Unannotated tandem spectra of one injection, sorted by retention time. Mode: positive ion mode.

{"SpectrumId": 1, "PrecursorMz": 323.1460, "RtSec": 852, "masses": [152.999, 183.006, 186.008, 201.022, 215.033, 215.983, 216.016, 227.983, 229.999, 231.018, 245.997, 248.008, 251.123, 260.011, 260.999, 278.021, 279.025, 290.022, 291.018, 308.032, 309.034, 323.145], "heights": [58, 64, 120, 66, 330, 120, 129, 230, 90, 80, 517, 229, 177, 757, 88, 863, 74, 639, 82, 999, 199, 366]}

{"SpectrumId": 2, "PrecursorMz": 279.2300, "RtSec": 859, "masses": [115.050, 115.967, 121.021, 134.034, 137.050, 141.074, 147.044, 149.021, 150.023, 151.023, 158.076, 163.114, 176.086, 180.014, 180.137, 191.013, 193.928, 213.930, 217.077, 237.875, 245.026, 277.248], "heights": [111, 137, 106, 120, 127, 102, 97, 999, 204, 90, 102, 113, 104, 95, 93, 107, 107, 116, 106, 93, 97, 95]}

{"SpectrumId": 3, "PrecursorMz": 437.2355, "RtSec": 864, "masses": [170.056, 197.147, 201.985, 211.101, 213.147, 213.949, 225.042, 227.140, 236.953, 239.039, 244.970, 259.128, 270.001, 290.296, 312.166, 318.073, 325.167, 366.164, 369.177, 386.292, 391.254, 437.236], "heights": [90, 96, 96, 137, 107, 88, 86, 94, 94, 107, 88, 90, 118, 110, 93, 99, 88, 112, 91, 90, 99, 999]}

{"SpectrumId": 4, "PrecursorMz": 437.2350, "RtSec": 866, "masses": [101.058, 137.136, 156.948, 172.100, 173.992, 177.164, 187.007, 195.092, 209.078, 221.972, 227.023, 243.066, 260.086, 266.232, 269.140, 303.022, 343.797, 345.247, 357.073, 396.209, 421.366, 437.235], "heights": [108, 90, 103, 103, 90, 91, 90, 103, 88, 108, 91, 88, 91, 88, 91, 124, 93, 94, 93, 105, 93, 999]}

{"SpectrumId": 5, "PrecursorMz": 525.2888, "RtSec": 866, "masses": [131.007, 135.118, 139.009, 158.964, 160.044, 184.893, 249.106, 250.128, 254.104, 266.109, 268.107, 301.139, 313.379, 320.937, 329.118, 338.363, 340.920, 373.918, 393.179, 410.818, 423.313, 525.288], "heights": [77, 71, 79, 76, 97, 93, 83, 83, 71, 72, 132, 164, 105, 74, 74, 88, 85, 75, 80, 83, 86, 999]}

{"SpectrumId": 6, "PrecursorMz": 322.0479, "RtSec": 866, "masses": [183.005, 186.009, 213.017, 215.035, 215.984, 216.017, 227.985, 229.999, 230.987, 233.045, 245.999, 248.008, 257.994, 260.011, 261.002, 278.022, 279.095, 290.023, 291.022, 308.033, 309.034, 322.048], "heights": [132, 179, 53, 156, 71, 64, 153, 141, 58, 68, 254, 102, 70, 694, 115, 903, 57, 659, 50, 999, 76, 377]}

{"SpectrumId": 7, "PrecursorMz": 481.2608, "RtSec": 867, "masses": [140.066, 165.964, 172.098, 179.146, 199.128, 200.088, 200.125, 205.014, 212.092, 231.200, 254.095, 265.137, 268.126, 279.191, 288.160, 289.133, 315.189, 348.071, 357.197, 365.244, 395.267, 481.261], "heights": [110, 63, 109, 59, 57, 69, 62, 62, 58, 56, 81, 56, 61, 60, 60, 72, 150, 58, 60, 58, 65, 999]}

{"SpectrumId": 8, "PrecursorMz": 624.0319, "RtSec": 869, "masses": [289.941, 331.955, 351.961, 393.971, 395.963, 413.977, 415.971, 455.988, 457.982, 475.990, 477.989, 478.985, 540.005, 541.011, 558.016, 622.029, 624.035], "heights": [20, 14, 17, 45, 11, 33, 20, 22, 13, 31, 53, 12, 126, 13, 47, 999, 25]}

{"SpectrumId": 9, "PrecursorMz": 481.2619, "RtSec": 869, "masses": [88.074, 97.101, 142.913, 172.096, 184.894, 212.031, 224.050, 245.172, 246.032, 253.230, 264.969, 269.182, 283.264, 315.192, 323.752, 365.122, 417.375, 433.396, 437.664, 473.466, 479.251, 481.260], "heights": [54, 56, 60, 124, 100, 54, 54, 55, 81, 57, 57, 54, 77, 55, 61, 55, 55, 57, 61, 67, 79, 999]}

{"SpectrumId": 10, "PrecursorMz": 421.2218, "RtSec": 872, "masses": [109.110, 125.136, 146.971, 147.044, 168.066, 173.011, 183.035, 183.054, 187.146, 197.071, 239.927, 267.122, 268.947, 273.978, 300.887, 319.088, 333.155, 337.936, 367.130, 375.242, 419.343, 421.219], "heights": [97, 76, 100, 85, 88, 85, 82, 76, 79, 95, 77, 82, 79, 95, 77, 77, 77, 80, 80, 164, 79, 999]}

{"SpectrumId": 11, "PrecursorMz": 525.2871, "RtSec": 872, "masses": [95.084, 118.976, 121.968, 131.098, 137.059, 208.090, 219.094, 249.075, 250.174, 269.120, 285.071, 297.209, 301.174, 358.114, 361.092, 386.202, 460.298, 489.302, 523.321, 523.471, 523.521, 525.287], "heights": [96, 99, 112, 98, 93, 95, 95, 90, 87, 105, 88, 104, 121, 87, 107, 87, 93, 96, 149, 199, 107, 999]}

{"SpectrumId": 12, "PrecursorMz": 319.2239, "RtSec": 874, "masses": [93.071, 155.108, 183.012, 186.005, 201.017, 215.034, 215.987, 216.013, 217.999, 227.985, 229.998, 230.983, 231.874, 245.994, 248.013, 260.011, 260.991, 278.021, 290.021, 294.017, 308.033, 319.225], "heights": [79, 67, 62, 62, 60, 77, 69, 73, 70, 161, 298, 98, 74, 255, 112, 575, 87, 999, 828, 75, 822, 60]}

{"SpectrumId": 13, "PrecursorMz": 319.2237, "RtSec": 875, "masses": [153.983, 159.112, 167.009, 183.010, 186.007, 197.973, 202.005, 215.035, 215.982, 227.986, 230.001, 230.981, 231.028, 245.994, 248.008, 260.011, 260.996, 278.022, 285.222, 290.022, 308.031, 319.223], "heights": [97, 95, 83, 92, 112, 84, 76, 82, 80, 145, 167, 113, 61, 352, 223, 639, 120, 711, 61, 724, 999, 84]}

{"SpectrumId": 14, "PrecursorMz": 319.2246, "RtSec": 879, "masses": [102.857, 137.047, 152.014, 152.994, 153.982, 175.009, 185.028, 186.004, 197.973, 215.033, 216.019, 227.983, 230.002, 233.045, 245.996, 248.012, 260.011, 260.997, 278.020, 278.078, 290.022, 308.031], "heights": [64, 65, 67, 80, 118, 66, 105, 143, 82, 98, 114, 249, 234, 118, 300, 207, 825, 82, 704, 72, 894, 999]}

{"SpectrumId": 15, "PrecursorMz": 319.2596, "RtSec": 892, "masses": [152.998, 153.981, 167.014, 172.094, 186.006, 215.035, 215.985, 216.016, 220.010, 227.986, 230.001, 230.979, 245.996, 248.009, 260.012, 260.993, 261.012, 276.005, 278.021, 290.021, 308.032, 319.257], "heights": [65, 111, 61, 68, 63, 119, 93, 75, 89, 204, 190, 76, 262, 273, 702, 52, 102, 49, 751, 893, 999, 76]}

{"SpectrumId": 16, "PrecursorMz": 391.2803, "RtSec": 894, "masses": [123.046, 149.023, 150.036, 166.993, 172.097, 184.888, 185.133, 185.910, 187.124, 202.989, 221.156, 256.273, 277.225, 326.911, 345.189, 347.244, 369.198, 389.243, 389.272, 389.301, 389.339, 391.284], "heights": [464, 999, 347, 382, 311, 364, 306, 341, 488, 306, 353, 306, 329, 317, 505, 323, 411, 629, 746, 758, 335, 523]}

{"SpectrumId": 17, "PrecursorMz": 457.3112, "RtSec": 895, "masses": [107.084, 119.085, 121.102, 123.112, 144.067, 158.081, 173.097, 177.055, 184.886, 190.086, 212.107, 240.079, 252.058, 256.292, 266.184, 269.117, 321.258, 332.263, 382.885, 390.303, 429.313, 457.312], "heights": [144, 153, 127, 123, 123, 117, 136, 130, 230, 115, 123, 127, 130, 153, 125, 127, 136, 125, 130, 134, 142, 999]}

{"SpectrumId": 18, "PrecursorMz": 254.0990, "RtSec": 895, "masses": [87.042, 95.084, 101.056, 107.084, 112.074, 116.101, 124.111, 144.139, 158.098, 161.089, 167.088, 170.092, 172.096, 173.100, 184.085, 184.887, 186.113, 190.835, 195.076, 215.029, 219.215, 238.118], "heights": [80, 90, 185, 80, 72, 73, 80, 113, 74, 70, 76, 83, 999, 167, 80, 86, 157, 93, 82, 90, 93, 70]}

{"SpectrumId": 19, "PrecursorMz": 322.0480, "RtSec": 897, "masses": [140.049, 153.981, 183.009, 184.888, 186.006, 215.034, 215.986, 218.002, 227.985, 230.001, 245.997, 248.010, 260.011, 261.001, 278.021, 279.025, 280.022, 290.022, 291.025, 308.032, 309.033, 322.049], "heights": [45, 80, 42, 40, 136, 108, 55, 52, 220, 122, 314, 149, 566, 129, 677, 77, 39, 620, 83, 999, 129, 399]}

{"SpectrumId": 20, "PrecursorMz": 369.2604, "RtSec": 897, "masses": [124.089, 149.102, 159.084, 163.115, 170.993, 172.099, 184.890, 185.889, 186.100, 195.015, 206.068, 225.015, 231.099, 241.217, 256.266, 287.207, 309.251, 310.111, 310.682, 321.172, 357.103, 369.258], "heights": [87, 88, 113, 99, 90, 87, 170, 95, 127, 99, 117, 104, 120, 108, 92, 120, 110, 110, 97, 108, 88, 999]}

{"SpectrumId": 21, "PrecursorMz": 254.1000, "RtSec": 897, "masses": [100.073, 101.056, 103.062, 112.076, 120.078, 137.868, 142.028, 145.093, 149.131, 171.107, 172.096, 172.120, 175.072, 175.166, 186.112, 213.031, 214.013, 214.129, 233.907, 252.127], "heights": [78, 174, 68, 104, 81, 106, 96, 96, 81, 80, 999, 97, 68, 75, 187, 73, 75, 62, 97, 60]}

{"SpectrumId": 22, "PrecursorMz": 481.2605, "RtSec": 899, "masses": [123.114, 133.092, 169.890, 172.091, 175.027, 177.047, 184.889, 187.097, 242.843, 276.124, 309.901, 332.205, 343.220, 344.239, 399.296, 418.761, 421.242, 421.364, 436.028, 438.672, 479.243, 481.262], "heights": [50, 62, 53, 93, 46, 56, 55, 56, 48, 46, 47, 46, 67, 55, 43, 46, 47, 60, 42, 53, 109, 999]}

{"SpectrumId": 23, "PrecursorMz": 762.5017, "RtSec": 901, "masses": [112.120, 167.975, 185.993, 202.862, 218.923, 226.953, 283.914, 421.025, 431.362, 435.194, 441.236, 442.232, 476.304, 506.260, 507.303, 579.532, 603.588, 625.525, 625.533, 723.479, 745.417, 762.499], "heights": [99, 121, 161, 94, 94, 140, 108, 89, 99, 104, 99, 87, 106, 291, 104, 91, 89, 133, 114, 89, 99, 999]}

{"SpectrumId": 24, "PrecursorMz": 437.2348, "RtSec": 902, "masses": [127.074, 131.071, 133.882, 140.964, 155.044, 161.132, 173.052, 184.888, 185.888, 187.001, 211.086, 215.948, 231.175, 252.875, 299.819, 322.273, 333.246, 349.972, 355.190, 421.307, 435.218, 437.235], "heights": [50, 61, 55, 54, 55, 63, 63, 122, 53, 54, 58, 58, 62, 79, 56, 52, 51, 63, 68, 59, 51, 999]}

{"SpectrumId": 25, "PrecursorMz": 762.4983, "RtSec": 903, "masses": [133.086, 135.123, 137.054, 167.980, 174.003, 185.998, 200.949, 216.925, 226.948, 293.165, 301.212, 324.801, 327.227, 415.232, 441.240, 442.247, 480.241, 481.260, 506.256, 578.521, 648.199, 762.498], "heights": [66, 88, 73, 203, 73, 94, 77, 124, 90, 72, 114, 81, 96, 67, 105, 88, 95, 76, 103, 77, 69, 999]}

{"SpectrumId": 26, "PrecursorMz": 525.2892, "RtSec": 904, "masses": [148.983, 159.996, 184.888, 207.208, 226.114, 242.896, 243.963, 245.107, 250.907, 254.868, 255.125, 343.214, 365.232, 378.193, 411.281, 423.718, 459.424, 517.806, 522.598, 523.262, 523.476, 525.287], "heights": [88, 94, 173, 86, 88, 93, 85, 94, 107, 88, 90, 141, 96, 82, 99, 94, 94, 83, 115, 123, 109, 999]}

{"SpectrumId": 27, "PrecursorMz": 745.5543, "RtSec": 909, "masses": [97.100, 109.099, 121.099, 137.131, 164.011, 165.000, 205.090, 265.257, 301.225, 308.281, 308.309, 339.286, 339.329, 446.710, 463.177, 579.520, 603.531, 604.536, 604.736, 605.535, 606.544, 742.137], "heights": [82, 181, 83, 86, 76, 88, 76, 220, 83, 87, 99, 105, 90, 79, 92, 87, 999, 498, 109, 129, 96, 79]}

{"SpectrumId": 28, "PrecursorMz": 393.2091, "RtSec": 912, "masses": [121.024, 139.999, 141.020, 158.995, 168.045, 170.996, 174.989, 195.056, 199.025, 207.217, 209.080, 219.000, 253.095, 270.158, 275.200, 307.160, 313.139, 313.171, 331.175, 349.197, 375.315, 393.206], "heights": [91, 96, 90, 151, 91, 151, 190, 94, 87, 105, 135, 117, 114, 112, 97, 91, 93, 102, 115, 94, 88, 999]}

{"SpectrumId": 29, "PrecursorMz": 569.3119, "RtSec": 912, "masses": [95.086, 148.981, 158.964, 163.002, 172.100, 184.891, 203.142, 226.952, 243.097, 261.171, 268.856, 285.819, 295.139, 311.829, 315.123, 345.283, 351.759, 371.244, 468.940, 506.175, 549.613, 569.313], "heights": [77, 103, 90, 77, 75, 87, 86, 167, 117, 106, 74, 112, 140, 72, 87, 83, 75, 80, 74, 93, 77, 999]}

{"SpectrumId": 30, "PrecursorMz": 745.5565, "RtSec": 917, "masses": [109.126, 122.100, 163.148, 164.007, 172.099, 265.253, 308.296, 328.383, 339.289, 433.238, 480.303, 495.680, 496.003, 502.506, 512.712, 578.529, 603.533, 603.602, 604.537, 606.544, 614.956, 741.545], "heights": [107, 178, 99, 130, 124, 270, 159, 128, 185, 101, 120, 119, 110, 105, 102, 107, 999, 223, 595, 113, 105, 105]}

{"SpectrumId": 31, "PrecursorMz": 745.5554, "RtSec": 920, "masses": [95.091, 121.098, 135.117, 137.131, 158.964, 164.007, 247.242, 265.251, 266.257, 267.255, 308.294, 339.289, 340.292, 341.339, 369.794, 373.853, 434.667, 475.298, 603.533, 604.538, 605.539, 663.962], "heights": [85, 82, 88, 82, 90, 124, 139, 313, 95, 80, 134, 95, 90, 80, 80, 75, 85, 77, 999, 497, 125, 83]}

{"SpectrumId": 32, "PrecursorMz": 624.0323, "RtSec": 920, "masses": [125.992, 289.942, 291.938, 331.954, 333.958, 351.957, 353.954, 373.960, 393.971, 413.976, 415.972, 455.989, 457.978, 475.994, 477.987, 494.004, 540.005, 541.010, 558.017, 559.018, 622.029, 624.030], "heights": [21, 13, 13, 20, 15, 18, 15, 15, 37, 27, 25, 24, 16, 29, 70, 16, 146, 25, 59, 15, 999, 34]}

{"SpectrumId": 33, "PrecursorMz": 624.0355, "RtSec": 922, "masses": [208.961, 267.942, 269.937, 274.934, 287.950, 289.939, 331.952, 351.960, 353.954, 391.966, 393.971, 413.978, 415.970, 455.987, 475.994, 477.987, 478.980, 540.006, 541.008, 558.017, 622.029, 624.032], "heights": [11, 11, 18, 13, 16, 13, 16, 13, 13, 10, 27, 17, 15, 22, 49, 66, 12, 138, 15, 31, 999, 23]}

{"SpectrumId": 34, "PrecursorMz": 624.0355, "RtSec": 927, "masses": [123.996, 287.952, 289.945, 311.948, 329.960, 331.952, 332.942, 351.960, 352.941, 353.955, 393.970, 395.971, 413.981, 415.975, 455.986, 475.990, 477.988, 540.005, 541.012, 558.018, 622.029, 624.034], "heights": [12, 16, 16, 12, 10, 17, 11, 16, 11, 11, 32, 13, 10, 18, 22, 42, 40, 133, 20, 33, 999, 35]}

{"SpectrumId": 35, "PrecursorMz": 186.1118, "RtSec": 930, "masses": [79.916, 98.960, 99.963, 100.955, 101.063, 101.963, 102.066, 116.971, 117.961, 117.979, 118.969, 119.973, 120.969, 126.966, 127.974, 128.963, 130.943, 131.087, 139.986, 146.976, 170.087, 174.911], "heights": [99, 634, 153, 200, 169, 94, 96, 999, 97, 439, 538, 212, 101, 637, 284, 512, 104, 96, 134, 101, 94, 117]}

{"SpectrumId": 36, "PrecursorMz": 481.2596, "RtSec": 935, "masses": [136.964, 154.964, 172.098, 185.009, 204.968, 236.880, 248.135, 263.831, 268.071, 290.845, 298.818, 341.883, 373.891, 378.673, 380.753, 396.976, 408.822, 411.257, 440.117, 440.701, 443.004, 481.261], "heights": [88, 72, 105, 75, 84, 80, 77, 95, 82, 83, 79, 74, 73, 77, 73, 73, 88, 90, 79, 95, 83, 999]}

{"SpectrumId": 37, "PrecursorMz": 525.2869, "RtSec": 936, "masses": [137.924, 142.979, 158.999, 160.011, 192.943, 212.944, 246.859, 254.890, 256.916, 262.042, 286.970, 305.824, 326.782, 329.181, 347.189, 371.907, 377.787, 383.804, 417.208, 485.764, 507.701, 525.287], "heights": [63, 67, 60, 72, 73, 71, 61, 85, 70, 74, 70, 70, 62, 63, 67, 74, 74, 61, 62, 77, 63, 999]}

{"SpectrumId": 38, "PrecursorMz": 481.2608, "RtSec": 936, "masses": [101.016, 137.956, 172.097, 186.117, 190.876, 208.145, 208.900, 222.156, 255.869, 267.873, 282.893, 294.781, 308.356, 322.798, 332.781, 333.391, 350.790, 361.795, 374.418, 402.341, 441.787, 481.262], "heights": [61, 70, 117, 66, 78, 61, 70, 61, 61, 69, 87, 67, 68, 63, 62, 72, 80, 67, 70, 95, 67, 999]}

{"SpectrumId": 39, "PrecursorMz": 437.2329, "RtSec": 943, "masses": [45.027, 107.132, 158.991, 179.050, 202.901, 220.901, 230.891, 232.231, 251.049, 295.204, 306.917, 309.345, 309.842, 316.830, 326.785, 329.136, 339.047, 339.226, 356.863, 370.256, 395.385, 437.234], "heights": [72, 71, 68, 78, 71, 74, 118, 93, 67, 88, 76, 71, 79, 71, 74, 69, 78, 80, 72, 68, 70, 999]}

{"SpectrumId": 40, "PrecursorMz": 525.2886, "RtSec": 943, "masses": [141.098, 155.118, 213.110, 216.039, 222.939, 234.813, 234.957, 237.912, 280.764, 284.936, 287.941, 321.845, 329.173, 354.823, 357.809, 376.213, 377.934, 406.226, 415.768, 461.181, 496.854, 525.287], "heights": [76, 98, 121, 79, 77, 93, 80, 88, 81, 74, 79, 77, 85, 75, 88, 83, 80, 80, 77, 75, 90, 999]}

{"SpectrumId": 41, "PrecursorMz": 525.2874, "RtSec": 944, "masses": [172.095, 214.918, 220.925, 230.890, 246.880, 248.858, 256.926, 273.120, 279.085, 287.880, 316.858, 329.172, 329.305, 381.874, 385.135, 387.821, 390.798, 393.116, 447.172, 465.074, 523.217, 525.288], "heights": [102, 93, 85, 126, 95, 87, 96, 103, 87, 90, 87, 89, 183, 92, 102, 109, 86, 96, 109, 86, 90, 999]}

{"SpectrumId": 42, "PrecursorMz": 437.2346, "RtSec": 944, "masses": [100.075, 171.115, 178.014, 178.974, 197.127, 201.020, 205.173, 214.930, 230.888, 266.910, 279.912, 298.873, 303.821, 315.850, 344.379, 358.848, 358.972, 373.180, 393.380, 404.185, 421.356, 437.237], "heights": [78, 95, 77, 78, 73, 78, 83, 84, 77, 130, 88, 85, 104, 76, 92, 92, 74, 86, 83, 109, 74, 999]}

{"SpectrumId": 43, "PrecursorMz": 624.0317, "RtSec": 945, "masses": [267.939, 287.947, 289.942, 290.006, 292.922, 331.955, 349.966, 351.959, 353.958, 393.968, 413.976, 415.970, 455.987, 457.983, 475.994, 477.988, 540.005, 541.003, 558.015, 622.029, 624.034], "heights": [10, 10, 10, 10, 12, 17, 10, 21, 10, 34, 26, 32, 21, 17, 36, 53, 144, 22, 69, 999, 29]}

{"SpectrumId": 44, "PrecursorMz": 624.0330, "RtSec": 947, "masses": [269.936, 289.943, 331.954, 351.959, 353.965, 393.970, 413.978, 415.973, 455.987, 457.980, 475.993, 477.989, 540.006, 541.008, 558.017, 622.030, 624.033], "heights": [14, 19, 21, 14, 10, 27, 26, 17, 19, 10, 29, 60, 149, 15, 41, 999, 24]}

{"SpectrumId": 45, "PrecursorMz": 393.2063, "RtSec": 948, "masses": [95.080, 125.985, 126.984, 141.992, 149.024, 157.976, 198.881, 200.885, 202.896, 228.976, 259.180, 281.351, 286.980, 287.840, 309.143, 328.119, 329.177, 330.179, 331.207, 332.219, 373.127, 393.208], "heights": [155, 151, 164, 144, 162, 164, 149, 157, 208, 144, 144, 157, 188, 162, 151, 151, 297, 151, 142, 153, 153, 999]}

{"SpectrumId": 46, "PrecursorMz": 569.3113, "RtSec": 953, "masses": [202.011, 214.916, 224.938, 232.924, 250.944, 261.897, 307.133, 328.902, 344.871, 386.996, 390.464, 401.265, 404.333, 440.948, 450.685, 462.822, 477.115, 525.260, 526.546, 548.337, 565.288, 569.313], "heights": [104, 215, 146, 150, 109, 105, 124, 112, 124, 110, 113, 104, 120, 112, 131, 107, 137, 110, 105, 131, 109, 999]}

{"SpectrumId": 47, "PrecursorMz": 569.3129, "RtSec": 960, "masses": [130.083, 134.076, 172.094, 173.131, 186.923, 198.937, 232.930, 280.168, 347.340, 388.789, 396.319, 405.285, 424.217, 426.348, 469.793, 493.806, 496.278, 496.885, 502.934, 503.893, 546.821, 569.316], "heights": [129, 119, 173, 129, 200, 114, 200, 127, 118, 176, 118, 130, 119, 134, 121, 123, 119, 123, 121, 123, 140, 999]}

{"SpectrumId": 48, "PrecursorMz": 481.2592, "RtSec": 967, "masses": [158.924, 172.103, 186.119, 186.919, 193.043, 230.892, 248.899, 250.935, 270.050, 289.978, 310.300, 356.810, 361.874, 369.285, 372.877, 384.427, 385.787, 391.136, 397.487, 426.825, 435.227, 481.262], "heights": [100, 199, 94, 76, 91, 104, 114, 94, 87, 78, 80, 76, 87, 132, 92, 76, 80, 78, 78, 86, 78, 999]}

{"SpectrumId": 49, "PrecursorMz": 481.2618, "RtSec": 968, "masses": [137.847, 158.919, 172.100, 173.982, 207.933, 210.921, 214.916, 238.913, 240.124, 246.884, 256.282, 280.891, 300.870, 308.873, 325.848, 371.305, 373.895, 385.979, 387.406, 407.781, 415.205, 481.260], "heights": [87, 98, 97, 87, 101, 98, 90, 93, 111, 108, 101, 104, 95, 101, 97, 91, 91, 91, 88, 95, 93, 999]}

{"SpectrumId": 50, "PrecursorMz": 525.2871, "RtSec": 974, "masses": [80.069, 186.920, 192.911, 214.920, 239.946, 243.103, 244.914, 246.937, 260.930, 307.847, 326.803, 332.937, 348.256, 353.812, 369.736, 384.298, 396.196, 451.951, 478.980, 481.990, 486.421, 525.287], "heights": [80, 81, 79, 94, 96, 81, 79, 85, 83, 104, 85, 94, 83, 84, 80, 85, 83, 98, 121, 98, 98, 999]}

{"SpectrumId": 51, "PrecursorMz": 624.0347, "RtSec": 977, "masses": [269.935, 274.932, 289.944, 331.954, 351.960, 353.956, 393.971, 413.975, 415.973, 455.986, 457.982, 475.993, 477.988, 540.005, 541.008, 558.016, 622.029, 624.032], "heights": [13, 10, 10, 24, 20, 10, 39, 25, 23, 30, 21, 30, 51, 131, 25, 51, 999, 25]}

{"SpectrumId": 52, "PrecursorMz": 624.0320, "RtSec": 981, "masses": [289.942, 331.954, 393.971, 413.978, 415.971, 455.987, 457.984, 475.993, 477.989, 540.005, 541.006, 558.016, 622.029, 624.033], "heights": [17, 20, 36, 24, 21, 35, 11, 34, 58, 123, 21, 43, 999, 23]}

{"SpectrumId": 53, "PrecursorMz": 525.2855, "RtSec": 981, "masses": [141.940, 160.958, 182.052, 214.918, 223.042, 232.922, 248.858, 248.902, 264.157, 276.170, 330.826, 341.243, 347.029, 380.950, 388.984, 404.376, 407.276, 415.367, 415.930, 457.266, 459.125, 525.287], "heights": [104, 90, 126, 169, 91, 93, 110, 132, 115, 102, 102, 99, 98, 115, 93, 98, 109, 120, 91, 112, 147, 999]}

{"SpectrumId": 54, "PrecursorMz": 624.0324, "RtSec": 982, "masses": [269.938, 331.953, 351.960, 393.970, 413.975, 415.972, 455.986, 475.994, 477.988, 540.005, 541.010, 558.017, 622.029, 624.030], "heights": [10, 15, 11, 33, 18, 21, 28, 37, 59, 127, 13, 46, 999, 25]}

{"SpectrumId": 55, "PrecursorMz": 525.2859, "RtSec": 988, "masses": [195.993, 201.993, 209.037, 236.880, 238.833, 241.053, 261.931, 292.927, 345.970, 356.190, 371.761, 374.464, 375.738, 436.027, 436.718, 441.129, 441.945, 446.319, 454.469, 493.187, 513.207, 525.286], "heights": [129, 123, 116, 116, 155, 116, 134, 131, 127, 120, 125, 125, 138, 121, 120, 144, 121, 129, 127, 120, 116, 999]}

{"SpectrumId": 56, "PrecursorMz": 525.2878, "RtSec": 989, "masses": [117.093, 200.108, 208.073, 232.098, 256.145, 263.088, 306.916, 319.982, 321.823, 353.808, 356.945, 389.376, 391.796, 416.680, 437.141, 438.962, 448.972, 459.147, 466.334, 483.116, 512.347, 525.282], "heights": [203, 136, 138, 151, 147, 136, 140, 136, 140, 154, 145, 183, 138, 185, 160, 140, 160, 174, 147, 212, 156, 999]}

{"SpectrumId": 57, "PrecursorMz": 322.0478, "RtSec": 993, "masses": [167.014, 183.009, 186.008, 199.995, 201.016, 202.000, 215.033, 215.984, 216.989, 226.051, 227.986, 230.000, 233.044, 245.997, 248.010, 253.084, 260.013, 261.002, 278.021, 290.021, 308.032, 322.048], "heights": [145, 58, 131, 81, 56, 59, 179, 114, 75, 55, 157, 153, 58, 324, 224, 65, 495, 81, 828, 586, 999, 595]}

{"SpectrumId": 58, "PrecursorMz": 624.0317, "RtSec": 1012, "masses": [289.942, 311.945, 331.952, 351.959, 393.971, 413.978, 415.972, 416.956, 455.988, 475.992, 477.989, 540.005, 541.008, 558.015, 622.029, 624.033], "heights": [13, 10, 16, 16, 31, 21, 20, 12, 25, 37, 56, 139, 16, 42, 999, 23]}

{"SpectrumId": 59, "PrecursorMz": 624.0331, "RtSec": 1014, "masses": [274.931, 287.947, 289.945, 290.927, 331.953, 351.958, 393.970, 413.976, 415.970, 455.987, 475.990, 477.989, 540.005, 541.009, 558.015, 622.029, 624.032], "heights": [10, 13, 16, 12, 24, 16, 47, 27, 35, 31, 33, 57, 124, 20, 49, 999, 28]}

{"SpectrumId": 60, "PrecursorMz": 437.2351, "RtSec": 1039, "masses": [139.974, 157.080, 200.026, 224.133, 248.899, 254.100, 272.873, 277.834, 294.211, 295.102, 297.157, 318.062, 323.005, 325.830, 330.211, 330.873, 363.293, 377.266, 387.062, 397.150, 430.005, 437.234], "heights": [91, 73, 89, 76, 75, 73, 71, 79, 70, 72, 88, 72, 72, 80, 101, 71, 76, 73, 85, 86, 79, 999]}

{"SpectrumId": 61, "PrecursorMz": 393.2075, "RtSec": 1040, "masses": [123.112, 135.051, 141.001, 148.094, 149.023, 179.036, 180.997, 183.121, 229.064, 235.087, 235.972, 239.965, 307.134, 309.147, 311.071, 325.156, 327.154, 329.171, 347.191, 372.451, 391.234, 393.209], "heights": [59, 57, 56, 54, 220, 55, 55, 61, 69, 54, 66, 52, 51, 115, 55, 72, 67, 72, 63, 55, 61, 999]}

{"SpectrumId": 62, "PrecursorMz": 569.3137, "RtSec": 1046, "masses": [158.083, 172.100, 242.094, 251.071, 254.100, 276.107, 336.873, 337.088, 339.109, 397.031, 399.030, 405.272, 445.861, 447.159, 449.053, 474.691, 485.825, 505.053, 542.807, 564.797, 567.303, 569.312], "heights": [24, 26, 19, 19, 36, 21, 22, 26, 19, 19, 20, 26, 19, 19, 24, 19, 20, 20, 20, 20, 20, 999]}

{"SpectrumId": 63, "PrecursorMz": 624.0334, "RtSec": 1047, "masses": [289.941, 331.953, 351.961, 393.968, 413.973, 415.971, 455.985, 457.979, 475.993, 477.987, 540.005, 541.007, 558.016, 622.029, 624.033], "heights": [11, 18, 15, 32, 27, 38, 33, 12, 40, 67, 120, 31, 40, 999, 32]}

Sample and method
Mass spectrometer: maXis
Sample: run type: blank
Data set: Cave Bacteria Metabolic Profiling
Accession: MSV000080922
